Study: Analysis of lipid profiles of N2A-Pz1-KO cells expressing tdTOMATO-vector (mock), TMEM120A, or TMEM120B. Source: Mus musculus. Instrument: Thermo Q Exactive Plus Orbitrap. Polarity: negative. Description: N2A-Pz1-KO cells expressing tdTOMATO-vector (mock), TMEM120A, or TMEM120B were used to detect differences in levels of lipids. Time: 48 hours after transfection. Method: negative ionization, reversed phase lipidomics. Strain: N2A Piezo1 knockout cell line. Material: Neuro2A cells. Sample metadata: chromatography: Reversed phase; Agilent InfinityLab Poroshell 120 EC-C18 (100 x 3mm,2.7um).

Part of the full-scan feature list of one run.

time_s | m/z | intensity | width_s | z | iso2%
841 | 529.447 | 3.8e5 | 11 | - | -
841 | 1226.649 | 2.9e5 | 6 | 1 | -
841 | 913.637 | 2.7e5 | 13 | - | -
841 | 1112.960 | 2.2e5 | 8 | 1 | -
841 | 645.557 | 2.0e5 | 8 | - | -
841 | 367.369 | 1.8e5 | 6 | - | -
841 | 1578.144 | 1.5e5 | 10 | - | -
841 | 389.269 | 1.1e5 | 9 | - | -
841 | 756.577 | 1.1e5 | 9 | - | -
842 | 792.615 | 4.7e5 | 23 | 1 | -
842 | 429.376 | 4.1e5 | 10 | - | -
842 | 605.478 | 3.8e5 | 12 | - | -
842 | 1633.213 | 3.7e5 | 11 | - | -
842 | 904.289 | 3.7e5 | 15 | - | -
842 | 780.556 | 3.7e5 | 15 | - | -
842 | 623.014 | 2.4e5 | 12 | - | -
842 | 250.976 | 2.2e5 | 36 | - | -
842 | 808.592 | 2.1e5 | 11 | - | -
842 | 534.000 | 1.4e5 | 68 | - | -
842 | 489.385 | 8.7e4 | 7 | - | -
843 | 814.643 | 4.7e5 | 11 | 1 | -
843 | 435.421 | 4.1e5 | 15 | 1 | -
843 | 846.665 | 3.9e5 | 8 | 1 | -
843 | 1555.148 | 3.3e5 | 8 | - | -
843 | 633.619 | 2.3e5 | 13 | 1 | -
843 | 587.520 | 1.7e5 | 12 | - | -
843 | 621.474 | 1.6e5 | 8 | - | -
843 | 403.335 | 1.4e5 | 8 | - | -
843 | 1474.160 | 1.2e5 | 10 | - | -
843 | 912.634 | 5.1e5 | 16 | - | -
843 | 473.382 | 4.1e5 | 9 | - | -
843 | 1608.209 | 4.0e5 | 7 | 1 | 38
843 | 1154.969 | 3.8e5 | 7 | 1 | -
843 | 527.446 | 3.2e5 | 11 | 1 | -
843 | 1531.150 | 2.8e5 | 7 | - | -
843 | 784.549 | 2.7e5 | 12 | - | -
843 | 1658.234 | 2.5e5 | 7 | 1 | -
843 | 472.386 | 2.3e5 | 8 | - | -
844 | 930.634 | 3.8e5 | 14 | - | -
844 | 606.482 | 2.1e5 | 9 | - | -
